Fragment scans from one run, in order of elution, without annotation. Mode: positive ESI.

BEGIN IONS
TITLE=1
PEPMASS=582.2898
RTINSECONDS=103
127.0870 16
129.0669 15
129.1004 14
143.0842 10
143.1223 10
155.0815 16
184.1178 9
187.1100 24
226.1193 18
256.1346 9
265.1236 9
269.1325 9
286.1411 11
310.0569 9
323.1450 9
326.9848 9
327.1799 15
357.1747 58
358.1771 16
368.1913 11
380.9851 11
389.1350 10
396.1910 14
397.1914 9
403.0114 10
404.1662 11
413.2665 9
414.2495 15
415.2465 10
427.1406 9
454.2297 100
459.2583 9
477.2494 10
487.2306 12
511.2522 10
579.2858 13
END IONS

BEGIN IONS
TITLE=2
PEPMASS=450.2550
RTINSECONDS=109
84.0429 20
88.0381 14
112.0774 27
116.0744 17
120.0797 14
122.0569 14
127.0418 13
130.0509 24
130.0675 33
142.0889 14
147.0770 20
156.0739 15
157.1055 15
159.0918 97
160.0904 21
170.0597 39
171.0643 21
172.1092 21
173.1433 25
181.1315 22
185.0561 18
202.0865 22
215.1407 44
216.1225 22
217.1321 45
221.1308 14
227.1363 51
262.1018 16
269.1621 14
274.1232 13
295.1769 14
312.2014 17
313.1913 21
330.2145 100
331.2203 22
450.2562 32
END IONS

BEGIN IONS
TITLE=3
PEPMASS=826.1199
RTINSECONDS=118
146.0607 5
188.0711 31
189.0734 7
205.0968 15
206.0994 1
540.0047 2
548.7335 1
622.0296 100
623.0325 12
624.0414 2
END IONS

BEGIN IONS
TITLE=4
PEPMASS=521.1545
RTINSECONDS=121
84.0448 5
100.0167 6
102.0566 12
115.0853 7
124.0760 5
129.1038 16
130.0494 7
141.0997 7
146.0265 100
147.0262 7
148.0606 14
156.0783 8
187.0726 7
188.0701 15
205.0913 7
215.1380 6
217.0621 42
231.0959 8
240.1291 6
241.0784 9
243.1464 5
245.0615 14
249.1163 5
259.0927 25
263.1727 12
295.0424 5
318.1286 5
323.2069 6
341.2208 9
352.1743 5
376.2032 6
387.1014 5
389.1324 7
435.2265 7
439.2080 6
483.2508 8
END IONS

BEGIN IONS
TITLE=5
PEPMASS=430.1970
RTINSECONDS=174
86.0954 12
102.0561 7
154.0815 4
155.0820 5
183.1502 4
199.1845 5
215.1422 7
235.1063 4
242.0908 4
261.1299 4
270.1365 12
278.1493 4
287.1600 7
292.1104 4
296.1640 6
310.1597 33
310.6612 10
316.1395 10
330.1389 7
341.6555 4
344.1705 4
358.1570 5
365.6810 4
372.1578 4
379.6674 5
380.6639 100
381.1634 66
381.6659 17
382.6590 6
407.1932 6
416.2036 4
416.6970 4
423.1895 6
424.1972 4
428.2269 5
430.1956 84
END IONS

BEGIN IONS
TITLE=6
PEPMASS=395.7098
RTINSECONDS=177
86.0970 18
103.0574 17
119.0504 12
120.0831 19
121.0792 19
136.0746 100
156.0833 12
162.0659 11
165.0632 12
189.1210 11
192.0991 10
211.1284 14
217.1315 94
229.1581 51
231.1598 13
233.1295 66
245.1303 52
245.1971 14
251.1373 10
256.1158 10
261.1178 21
262.1259 23
269.1545 13
280.1753 10
287.1213 13
290.1557 20
303.1545 12
304.1638 16
318.1434 19
337.6833 10
360.1173 12
363.1824 12
371.2105 28
375.0056 13
394.1998 17
END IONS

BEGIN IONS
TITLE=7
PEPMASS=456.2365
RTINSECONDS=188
86.0947 17
111.0541 6
120.0829 7
133.9728 8
136.0756 100
137.0819 9
143.1161 5
147.0777 13
159.1105 8
164.0773 7
170.0895 5
187.9907 7
195.0896 6
195.1194 8
197.0470 6
198.1421 6
199.0836 5
229.1509 18
235.1435 69
240.1337 7
263.1441 8
286.1759 8
313.1225 6
316.6966 6
318.1446 7
325.6737 17
342.8112 7
366.8676 6
374.4560 6
381.8453 6
383.2242 6
400.6900 7
404.1566 6
405.1994 19
406.6895 7
439.2066 13
END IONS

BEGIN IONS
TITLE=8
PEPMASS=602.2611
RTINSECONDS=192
86.0953 29
116.0722 15
120.0794 23
129.1041 16
130.0672 14
136.0746 14
154.1550 12
171.1090 24
171.1417 11
187.1519 11
199.1061 14
217.0659 11
217.1341 100
218.1292 12
233.1290 11
243.0785 15
245.1299 64
246.1312 11
254.9023 11
258.1114 12
258.1694 12
273.1189 11
284.1395 15
329.1822 11
336.2012 11
340.1340 33
341.1406 16
342.1885 18
344.1819 15
360.1962 21
385.2042 11
441.2423 12
452.0367 14
485.8199 11
493.7213 13
496.0823 12
END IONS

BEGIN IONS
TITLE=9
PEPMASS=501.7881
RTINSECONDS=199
86.0971 36
120.0792 18
136.0756 27
137.0782 5
155.0811 21
156.0891 6
173.0908 5
183.1533 12
185.1648 43
186.1661 5
213.1596 32
217.1357 25
225.1621 5
229.1546 100
233.1256 5
234.1336 5
245.1295 29
246.1355 5
252.1353 7
261.1207 19
268.1642 18
286.1821 14
299.1122 6
302.1562 11
303.1539 5
318.1457 7
326.1747 5
337.2274 12
345.9496 5
358.2165 8
369.1204 5
383.2308 17
390.1764 5
399.1974 8
478.1844 5
499.2643 6
END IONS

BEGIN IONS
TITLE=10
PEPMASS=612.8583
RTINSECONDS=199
84.0463 25
86.0954 18
101.0702 24
113.0898 14
118.0875 17
120.0823 45
169.1282 39
171.1487 73
184.1439 15
197.1320 16
199.1093 50
199.1434 100
217.1367 13
227.1001 62
229.1153 46
230.1331 17
245.1125 73
247.1288 17
296.2022 25
337.1988 14
342.1835 28
344.1802 92
345.1847 24
359.2089 16
425.2210 18
427.2716 14
441.2532 19
442.2515 15
443.2448 14
455.2691 46
472.2884 15
492.3058 17
554.3216 18
583.3344 42
584.3244 47
610.3576 17
END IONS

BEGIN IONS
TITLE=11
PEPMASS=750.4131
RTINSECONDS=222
86.0966 26
101.0733 15
110.0701 12
114.0852 11
120.0750 15
136.0753 22
159.0885 11
171.0768 21
197.1275 21
200.1424 18
209.0877 16
228.1355 14
245.1133 100
326.1746 22
355.1608 14
361.1993 12
364.2703 17
373.2502 12
391.2285 12
408.2198 11
455.2597 15
493.7058 11
567.2583 12
581.0305 12
583.3146 14
584.3270 12
604.8039 14
605.0939 11
622.6534 13
638.3825 12
646.9977 12
673.3593 14
683.4138 14
738.0385 14
743.3887 13
748.3105 13
END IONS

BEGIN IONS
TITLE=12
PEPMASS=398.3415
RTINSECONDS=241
81.0703 12
116.9840 8
120.1415 11
133.9647 16
134.9890 9
173.0181 10
184.9419 10
204.8905 16
214.1127 10
224.1110 9
226.1400 8
226.9052 6
232.9683 9
237.1487 8
240.1714 7
250.9694 7
252.0764 7
276.9991 9
277.1401 7
280.9765 9
292.9234 7
302.8651 10
306.9312 6
311.9471 9
314.9019 7
317.0872 10
330.3018 5
333.0431 14
337.0619 8
340.2205 8
350.1693 7
351.3780 10
363.9370 8
378.9035 8
393.9702 7
398.3431 100
END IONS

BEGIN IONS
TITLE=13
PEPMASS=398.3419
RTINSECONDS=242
105.0682 8
131.9730 6
132.9836 9
205.1371 7
211.1399 4
219.9614 7
225.9853 6
226.9691 5
230.8949 6
238.9640 5
242.9590 6
247.0957 5
248.9975 6
250.9830 5
251.9763 8
261.0699 6
289.0967 6
293.1141 7
304.8421 5
313.9406 7
315.9363 4
322.8960 4
345.2015 8
350.0633 5
355.2043 6
398.3438 100
END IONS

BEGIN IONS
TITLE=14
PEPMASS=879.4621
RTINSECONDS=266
90.9763 10
97.0292 10
136.0605 9
145.0503 22
155.0819 15
156.9705 11
157.0839 11
163.0584 19
186.0779 11
243.0694 12
266.1118 10
269.1364 12
275.2017 13
340.2731 10
343.6830 10
348.1169 9
357.2784 100
427.2559 10
429.0137 11
456.2234 10
472.0007 12
472.2421 12
477.2445 11
496.2506 11
504.7546 11
505.2160 10
519.6133 10
582.8989 11
637.0057 13
690.3722 9
702.2036 10
738.7411 11
744.1274 12
756.1647 15
813.7701 10
846.9370 11
END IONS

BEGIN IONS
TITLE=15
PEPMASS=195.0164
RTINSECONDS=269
84.9612 17
85.9465 8
98.0587 22
101.9467 9
103.0562 5
107.0494 50
108.0525 12
135.0450 100
136.0518 8
142.0185 4
151.0530 6
152.9341 8
153.9445 6
154.0730 6
157.9900 7
167.0276 7
176.0683 6
END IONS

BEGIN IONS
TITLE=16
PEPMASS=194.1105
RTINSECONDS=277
79.0536 12
80.0594 7
92.9010 10
107.0485 61
108.0517 8
114.9733 10
116.0009 8
126.9725 4
135.0444 100
140.0314 9
153.9344 8
154.9407 10
156.0332 8
164.0149 7
164.0579 9
END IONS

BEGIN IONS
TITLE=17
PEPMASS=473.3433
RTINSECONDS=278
157.0990 5
164.9228 6
178.0251 6
184.9469 6
188.9155 6
206.9704 8
211.1201 6
224.9384 6
231.0645 8
232.0588 11
235.0727 7
235.9110 8
244.8806 7
245.9365 7
246.8759 8
260.9174 7
267.0019 9
277.1457 10
304.8470 7
304.9533 16
310.8867 4
313.3399 6
329.1643 7
329.8011 6
334.9851 6
358.0118 6
360.0819 6
363.1723 7
372.9873 7
386.9796 6
394.9479 5
404.8634 6
410.8544 6
416.2282 6
457.9818 6
473.3440 100
END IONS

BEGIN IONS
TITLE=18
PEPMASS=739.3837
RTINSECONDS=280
82.0510 7
102.0541 7
110.0695 7
129.1017 7
170.0658 8
173.1303 7
222.9196 6
230.1544 8
242.9500 6
317.9291 7
325.2238 7
327.2344 6
340.9118 6
349.0594 8
359.0505 7
361.1741 6
364.8859 6
371.1631 6
380.7465 8
410.8323 6
441.7302 8
444.2419 10
476.7636 6
497.4556 13
499.7753 7
502.8598 9
510.2611 8
537.2160 8
564.4599 8
565.9019 6
577.2697 6
585.0233 7
620.5480 9
676.0356 8
713.3760 7
739.3863 100
END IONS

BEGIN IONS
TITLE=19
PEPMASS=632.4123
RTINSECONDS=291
147.1198 1
213.1652 2
245.1549 4
259.1693 1
319.2405 2
337.2529 4
338.2592 1
355.2638 100
356.2660 32
357.2671 3
373.2739 28
374.2777 7
375.2793 1
391.2854 1
401.7546 1
410.2618 2
410.7584 2
419.2635 1
419.7666 1
428.2703 4
428.7693 1
429.2316 3
430.2335 1
431.2766 7
432.2773 2
435.2427 1
437.2760 4
447.2422 17
448.2481 4
465.2527 26
466.2539 8
467.2572 2
483.2651 7
484.2654 3
614.4046 1
END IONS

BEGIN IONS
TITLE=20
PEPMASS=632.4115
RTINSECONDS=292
145.1022 1
245.1535 2
246.1575 1
247.1705 1
319.2400 1
337.2515 4
355.2639 100
356.2657 29
357.2691 5
373.2743 20
374.2796 6
410.2600 2
419.2643 1
420.2635 1
428.2703 2
428.7770 1
429.2288 3
431.2759 7
432.2822 2
437.2735 2
437.7732 1
447.2426 14
448.2458 5
465.2526 23
466.2563 6
467.2546 2
483.2623 7
484.2689 2
623.4055 1
END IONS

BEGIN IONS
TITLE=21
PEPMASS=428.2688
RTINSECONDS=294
81.0697 1
95.0863 1
107.0849 2
121.1006 2
147.1174 2
159.1169 3
161.1312 2
173.1313 2
185.1317 2
195.1396 1
199.1459 2
209.1365 2
213.1611 5
215.1800 2
216.1791 1
227.1807 2
228.1861 1
241.2009 1
245.1523 6
247.1679 2
255.2086 2
259.1694 1
261.1830 2
273.1839 1
287.2028 1
319.2425 3
320.2469 1
337.2519 3
355.2632 100
356.2675 30
357.2694 3
373.2744 6
374.2760 3
393.2073 2
411.2221 5
412.2257 2
END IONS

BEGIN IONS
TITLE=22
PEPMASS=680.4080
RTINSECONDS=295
231.0873 3
337.2492 9
341.2154 3
355.2637 100
356.2698 25
357.2699 4
373.2729 38
373.3601 3
374.2792 15
410.2595 3
411.2526 3
419.2637 9
428.2623 9
428.7766 4
437.2800 6
438.2849 3
447.2440 10
449.2519 4
449.2822 4
465.2569 23
466.2458 8
483.2824 4
540.3214 3
572.6638 4
587.2365 4
596.9040 4
605.3654 4
623.3996 19
623.9122 5
632.9111 7
633.8797 3
633.9312 3
642.3715 4
651.3949 5
651.8939 8
660.8986 4
END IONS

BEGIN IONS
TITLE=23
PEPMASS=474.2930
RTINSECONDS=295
121.1016 3
159.1161 4
215.1786 4
245.1502 8
259.1733 6
279.1576 4
286.1873 3
337.2511 3
355.2622 90
356.2649 34
357.2753 9
373.2726 4
394.1277 3
395.2493 5
410.2693 3
410.7679 4
411.2066 3
417.2332 3
429.2263 7
430.2338 4
431.2758 100
432.1752 5
432.2783 31
433.2802 4
435.2490 7
436.2543 3
447.2426 26
448.2413 10
449.2849 9
450.2417 7
450.2852 7
453.2548 4
465.2545 80
466.2541 26
467.2562 6
469.2438 6
END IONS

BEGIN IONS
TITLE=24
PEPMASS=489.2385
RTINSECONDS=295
80.9482 13
82.9457 18
112.0282 10
123.0780 8
140.0656 9
185.1363 12
225.1356 10
241.1601 11
245.0017 9
267.2036 9
301.2176 8
307.8904 10
337.2556 13
344.1473 9
355.2610 21
393.2064 13
402.2093 11
411.2169 12
413.0646 12
418.4815 8
429.2345 38
431.2771 59
432.2814 16
433.2422 26
434.9435 10
438.6911 9
447.2384 62
448.2524 22
449.3007 8
451.2216 10
453.2603 28
454.2686 30
465.2539 100
469.2689 11
483.2507 21
489.2388 18
END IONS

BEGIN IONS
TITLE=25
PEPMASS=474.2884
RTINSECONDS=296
119.0845 3
148.1240 3
159.1208 3
161.1355 3
223.1465 3
241.1932 3
250.1523 3
270.1470 3
273.1922 3
295.0035 4
301.1323 3
309.1474 3
323.1658 3
325.1459 3
338.0717 3
343.1688 6
355.2628 86
356.2658 18
373.1709 3
373.2719 6
411.2447 4
413.3194 3
417.2308 14
418.2447 4
428.2046 3
431.2783 100
432.2240 3
432.2783 18
433.2827 7
435.2543 3
436.2583 4
447.2439 36
448.2469 8
449.2617 4
465.2547 61
466.2488 8
END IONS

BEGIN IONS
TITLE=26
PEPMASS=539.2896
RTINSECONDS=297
106.0786 12
126.0680 11
128.9513 9
134.0439 12
190.0241 14
199.1469 17
242.1318 10
295.9736 10
346.0533 10
355.2738 18
386.0206 11
404.2320 11
405.0597 12
410.7060 13
420.7249 9
429.2211 10
430.2409 12
431.2556 10
445.2059 10
447.2381 100
447.7447 11
456.1920 11
456.2519 17
458.2517 17
465.2512 69
466.2083 13
466.2512 24
467.0083 9
483.2678 12
484.2284 9
484.2668 10
494.2465 12
501.7110 9
506.1909 13
507.2076 12
510.2682 10
END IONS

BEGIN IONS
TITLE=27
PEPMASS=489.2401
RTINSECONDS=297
80.9475 39
82.9470 31
90.9774 10
147.1107 13
175.1491 12
227.1460 10
258.9889 8
272.9528 10
275.2041 9
282.9055 8
304.9284 13
319.1078 11
321.0541 12
355.2627 17
363.1135 11
372.8233 9
403.2139 10
411.2242 9
428.2514 11
429.2292 21
430.2345 8
431.2771 43
433.2397 15
440.0655 10
447.2397 54
450.9237 11
451.2445 13
453.2585 33
456.2415 11
457.2462 11
465.2521 100
466.2578 12
467.7607 8
471.2734 9
483.2588 12
484.2690 19
END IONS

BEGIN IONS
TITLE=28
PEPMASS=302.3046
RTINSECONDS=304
88.0765 19
102.0891 8
106.0904 8
133.1064 10
137.0945 7
139.0065 11
140.9963 8
183.1457 15
196.9428 8
216.9156 5
218.9241 9
230.9258 10
234.9675 12
238.9554 16
243.0677 9
244.9106 11
250.9776 8
253.9369 8
256.2590 9
258.2791 5
259.2850 11
284.2908 19
285.2929 11
297.1044 12
302.3025 100
END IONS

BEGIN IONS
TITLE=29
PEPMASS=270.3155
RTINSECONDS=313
80.9474 3
84.9581 3
85.1023 7
93.0703 3
102.1225 7
106.9546 4
110.0732 3
131.0016 3
148.0875 3
149.0123 4
152.9165 3
160.0269 3
168.9401 2
169.0345 3
172.1111 4
175.0323 4
183.0336 2
184.1964 6
185.2060 3
186.2218 48
187.2293 6
192.2111 2
194.9485 3
197.0957 3
203.9724 2
208.9958 3
213.1349 4
222.9476 3
237.0791 3
242.9219 3
251.1203 5
254.2519 3
267.1499 2
268.1443 3
270.3183 100
END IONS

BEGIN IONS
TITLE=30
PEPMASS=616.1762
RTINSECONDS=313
90.9756 15
131.0000 11
169.0202 18
183.0422 24
226.9551 13
240.9075 15
254.9249 10
268.9262 13
272.9008 14
282.1177 10
302.8878 9
314.8245 13
315.0526 9
334.9154 17
336.8900 20
372.1736 14
374.8629 14
413.9754 15
414.9660 14
427.0211 14
451.9099 14
452.8487 9
454.8659 16
501.9838 21
506.7766 11
540.0052 21
540.0322 25
545.7944 14
550.9826 17
557.1653 24
558.1522 12
560.1683 10
571.1605 13
577.8096 18
614.1809 10
616.1768 100
END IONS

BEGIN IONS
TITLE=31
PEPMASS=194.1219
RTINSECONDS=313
84.9598 10
86.9731 5
98.9855 8
102.9441 7
107.0483 21
108.0762 5
123.0216 8
127.0409 6
135.0450 100
136.0488 15
138.0177 6
141.9454 6
149.0534 12
151.1002 9
159.9807 9
160.0754 12
END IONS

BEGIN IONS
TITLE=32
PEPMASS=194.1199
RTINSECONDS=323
77.0376 6
94.0634 9
105.0685 6
107.0495 38
134.1062 10
135.0442 100
135.9690 6
145.1609 3
160.0777 7
164.9207 7
167.0251 6
172.9496 5
178.9644 8
END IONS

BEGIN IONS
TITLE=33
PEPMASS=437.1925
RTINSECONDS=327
80.9481 63
131.0102 93
135.1155 87
150.9384 48
166.1549 55
186.9146 68
224.8977 58
239.0840 47
245.1411 38
257.0005 53
278.9047 67
279.9453 52
294.1373 72
295.1115 48
296.8808 100
303.1324 72
324.9937 62
328.9957 38
350.9029 37
351.9040 80
353.7481 83
368.0128 85
375.8245 38
396.8422 60
399.0483 83
406.2021 98
433.4737 42
434.2562 57
END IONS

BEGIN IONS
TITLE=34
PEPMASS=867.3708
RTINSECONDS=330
84.0445 2
107.9899 2
135.0011 2
136.0773 2
159.0758 2
174.9533 2
226.9666 2
264.8879 2
270.1456 2
446.1560 2
453.1688 100
454.1739 32
455.1637 11
455.2077 3
455.4872 2
456.7757 2
457.6962 2
466.8300 2
476.9703 3
478.9104 2
517.1506 2
524.2059 1
612.7710 2
618.2013 2
640.9087 1
647.6900 2
666.7346 2
668.7532 3
691.0708 2
706.9847 2
730.7614 2
736.7548 2
801.6174 1
829.1567 2
830.1307 1
834.0728 3
END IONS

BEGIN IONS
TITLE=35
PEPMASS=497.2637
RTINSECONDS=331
83.0595 45
90.9766 9
115.9427 10
116.9842 7
124.9885 7
128.9530 7
133.1001 8
134.9414 7
136.9225 5
152.9651 10
161.0104 5
186.9823 6
251.0613 9
252.0685 9
260.0726 8
271.0637 5
277.0693 10
294.9200 9
304.1435 11
319.0868 10
322.9691 7
326.1452 7
334.0726 10
335.8668 5
345.9314 7
348.8484 6
356.0050 5
362.9499 8
394.8838 7
407.1835 8
412.9632 10
433.2340 5
437.1938 100
438.1995 28
439.2047 13
471.1642 8
END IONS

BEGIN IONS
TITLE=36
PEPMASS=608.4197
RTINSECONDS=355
121.1027 2
135.1169 3
147.1186 2
189.1628 2
195.1389 3
203.1786 1
215.1823 2
229.1963 1
243.2104 2
247.1704 4
261.1837 5
275.2044 2
301.2180 1
311.2768 2
321.2601 3
339.2666 5
340.2782 3
357.2793 100
358.2822 34
359.2845 3
394.2651 5
395.2627 1
403.2699 2
403.7687 2
412.2748 4
412.7718 3
414.2411 1
421.2761 3
421.7747 1
431.2485 13
432.2471 6
449.2588 24
450.2584 7
467.2661 14
468.2686 3
608.4206 3
END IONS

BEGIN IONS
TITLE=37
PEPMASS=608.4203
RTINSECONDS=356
135.1172 2
149.1314 2
161.1322 1
181.1270 1
193.1184 1
195.1376 2
207.1367 1
215.1801 3
221.1579 1
229.1965 2
235.1707 1
243.2157 1
247.1715 2
261.1837 2
275.1983 2
321.2577 2
339.2642 2
357.2791 100
358.2825 23
359.2839 4
394.2576 2
394.7648 2
403.2634 2
403.7675 2
412.2720 4
412.7775 2
413.2379 3
414.2344 1
421.2798 2
431.2483 17
432.2494 4
449.2574 22
450.2607 7
467.2699 16
468.2726 3
608.4221 3
END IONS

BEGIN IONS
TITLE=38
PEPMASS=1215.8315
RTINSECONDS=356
431.2563 6
437.2675 5
449.2590 1
823.5397 100
824.5430 47
825.5436 14
826.5489 2
827.5374 2
829.5575 11
830.5588 3
END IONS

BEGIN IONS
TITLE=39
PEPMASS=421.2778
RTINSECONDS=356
81.0685 10
95.0891 28
108.0895 10
109.1009 9
111.0022 10
124.1182 10
135.0815 19
135.1096 13
147.1203 17
149.1344 21
150.1362 10
187.1491 11
196.1421 21
202.1038 8
221.1515 12
234.1271 8
255.2094 8
259.0973 8
261.1824 10
263.1956 22
273.1793 8
276.2086 13
304.1828 9
313.1397 10
325.1417 9
335.0936 13
357.2785 100
359.2924 20
387.1793 8
394.3126 11
409.1850 9
414.2340 11
415.2020 10
415.2674 12
418.3814 17
419.2608 9
END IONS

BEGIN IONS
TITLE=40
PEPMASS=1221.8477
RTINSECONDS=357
357.2809 2
415.2862 1
431.2440 1
437.2639 48
438.2673 13
455.2690 2
755.5383 1
757.5224 2
758.5166 1
775.5317 2
791.5350 1
811.5471 2
823.5410 8
824.5446 26
825.0529 1
825.5438 28
826.5471 6
827.5408 7
828.5451 2
829.5558 100
830.5589 47
831.5609 18
832.5690 4
END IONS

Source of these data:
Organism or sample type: Lactobacillus gasseri
Acquired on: maXis
Strain: Lactobacillus gasseri EX336960VC15
Material: bacterial culture
Time: 72 h anaerobic incubation
Method: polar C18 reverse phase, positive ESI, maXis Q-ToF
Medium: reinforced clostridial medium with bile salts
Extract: methanol
Data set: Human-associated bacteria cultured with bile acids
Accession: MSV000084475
